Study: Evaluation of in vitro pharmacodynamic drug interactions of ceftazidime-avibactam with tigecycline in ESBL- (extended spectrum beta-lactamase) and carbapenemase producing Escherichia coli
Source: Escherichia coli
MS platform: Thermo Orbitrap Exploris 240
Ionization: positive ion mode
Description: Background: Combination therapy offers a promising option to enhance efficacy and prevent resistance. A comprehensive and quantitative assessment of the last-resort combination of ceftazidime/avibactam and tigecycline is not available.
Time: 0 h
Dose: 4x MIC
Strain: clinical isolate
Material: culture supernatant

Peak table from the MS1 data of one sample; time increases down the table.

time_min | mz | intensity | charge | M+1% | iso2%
0.84 | 400.2445 | 7.8e5 | - | - | -
0.84 | 202.2163 | 7.7e5 | - | - | -
0.84 | 414.2600 | 7.7e5 | - | - | -
0.84 | 167.1178 | 7.6e5 | - | - | -
0.84 | 247.1440 | 7.2e5 | - | - | -
0.84 | 409.1834 | 7.1e5 | - | - | -
0.84 | 453.2090 | 7.0e5 | - | - | -
0.84 | 468.2338 | 6.9e5 | - | - | -
0.84 | 345.2513 | 6.8e5 | - | - | -
0.84 | 360.1947 | 6.7e5 | - | - | -
0.84 | 553.2976 | 6.6e5 | - | - | -
0.86 | 371.1811 | 3.2e6 | - | - | -
0.86 | 471.2809 | 3.0e6 | - | - | -
0.86 | 459.2599 | 2.7e6 | 1 | 30 | -
0.86 | 174.1851 | 2.1e6 | - | - | -
0.86 | 553.3330 | 9.7e5 | - | - | -
0.86 | 582.3243 | 8.8e5 | - | - | -
0.86 | 612.3342 | 8.1e5 | - | - | -
0.86 | 454.2659 | 7.8e5 | - | - | -
0.87 | 100.0755 | 6.1e6 | - | - | -
0.87 | 369.1655 | 2.5e6 | 1 | 12 | -
0.87 | 429.2705 | 1.3e6 | 1 | 22 | -
0.87 | 511.2868 | 8.1e5 | - | - | -
0.89 | 303.2138 | 1.4e6 | - | - | -
0.89 | 376.2552 | 1.1e6 | - | - | -
0.91 | 227.1389 | 3.2e6 | 1 | 13 | -
0.91 | 261.1268 | 1.5e6 | - | - | -
0.91 | 527.2821 | 1.1e6 | 1 | 26 | -
0.91 | 403.1496 | 9.7e5 | - | - | -
0.91 | 397.2444 | 6.5e5 | - | - | -
0.92 | 415.2549 | 3.7e6 | 1 | 22 | -
0.92 | 497.2714 | 2.8e6 | 1 | 24 | -
0.92 | 463.2887 | 2.8e6 | - | - | -
0.92 | 479.2625 | 1.4e6 | 1 | 25 | -
0.92 | 291.1702 | 1.2e6 | - | - | -
0.92 | 586.2865 | 1.2e6 | 1 | 23 | -
0.92 | 440.2501 | 1.1e6 | 1 | 29 | -
0.92 | 364.1841 | 1.0e6 | - | - | -
0.92 | 433.2423 | 7.0e5 | - | - | -
0.92 | 179.1541 | 6.8e5 | - | - | -
0.94 | 411.2600 | 2.2e6 | 1 | 21 | -
0.94 | 371.2287 | 1.5e6 | 1 | 15 | -
0.94 | 355.1497 | 1.0e6 | - | - | -
0.94 | 328.1866 | 9.9e5 | - | - | -
0.94 | 333.2214 | 7.8e5 | - | - | -
0.95 | 191.1542 | 3.5e6 | 1 | 14 | -
0.95 | 479.2973 | 2.7e6 | - | - | -
0.95 | 270.1923 | 2.2e6 | 1 | 16 | -
0.95 | 261.1230 | 2.0e6 | - | - | -
0.95 | 374.2284 | 1.8e6 | 1 | 25 | -
0.95 | 321.1807 | 1.1e6 | - | - | -
0.95 | 378.2134 | 7.9e5 | - | - | -
0.95 | 165.1385 | 7.3e5 | - | - | -
0.97 | 255.1702 | 4.7e6 | 1 | 12 | -
0.97 | 376.1863 | 3.4e6 | 1 | 16 | -
0.97 | 374.1742 | 2.7e6 | - | - | -
0.97 | 485.2602 | 1.9e6 | - | - | -
0.97 | 584.3283 | 1.8e6 | - | - | -
0.97 | 259.1650 | 1.7e6 | - | - | -
0.97 | 340.1865 | 1.5e6 | - | - | -
0.97 | 213.1233 | 1.5e6 | - | - | -
0.97 | 178.0684 | 1.2e6 | - | - | -
0.97 | 360.1917 | 1.2e6 | - | - | -
0.97 | 327.2105 | 9.0e5 | - | - | -
0.97 | 243.1491 | 7.7e5 | - | - | -
0.97 | 244.1372 | 7.0e5 | - | - | -
0.97 | 312.1916 | 6.6e5 | - | - | -
0.97 | 300.1552 | 6.5e5 | - | - | -
0.98 | 332.2178 | 5.1e6 | - | - | -
0.98 | 782.5374 | 3.3e6 | - | - | -
0.98 | 471.2448 | 2.7e6 | - | - | -
0.98 | 754.5060 | 1.4e6 | 1 | 46 | -
0.98 | 360.1585 | 1.1e6 | - | - | -
0.98 | 201.1232 | 1.1e6 | - | - | -
0.98 | 151.1228 | 1.0e6 | - | - | -
0.98 | 785.5564 | 8.7e5 | - | - | -
0.98 | 343.2355 | 7.5e5 | - | - | -
0.98 | 449.2735 | 7.4e5 | - | - | -
0.98 | 443.2498 | 7.2e5 | - | - | -
0.98 | 770.5376 | 7.0e5 | - | - | -
0.98 | 584.3647 | 6.8e5 | - | - | -
0.98 | 414.2346 | 6.6e5 | - | - | -
0.98 | 243.1894 | 6.6e5 | - | - | -
0.98 | 464.2923 | 6.2e5 | - | - | -
1.00 | 366.2360 | 5.8e6 | 1 | 22 | -
1.00 | 586.3804 | 4.1e6 | 1 | 34 | -
1.00 | 683.4694 | 3.1e6 | 1 | 41 | -
1.00 | 360.2127 | 2.6e6 | 1 | 21 | -
1.00 | 376.2228 | 2.2e6 | 1 | 22 | -
1.00 | 199.1804 | 2.2e6 | 1 | 15 | -
1.00 | 709.4825 | 1.7e6 | 1 | 49 | -
1.00 | 247.1110 | 1.6e6 | - | - | -
1.00 | 511.3319 | 1.2e6 | - | - | -
1.00 | 295.1109 | 1.1e6 | - | - | -
1.00 | 780.5218 | 1.1e6 | 1 | 52 | -
1.00 | 412.2230 | 1.0e6 | 1 | 32 | -
1.00 | 211.1076 | 1.0e6 | - | - | -
1.00 | 558.3279 | 9.7e5 | - | - | -
1.00 | 169.0970 | 9.5e5 | - | - | -
1.00 | 183.1127 | 9.4e5 | - | - | -
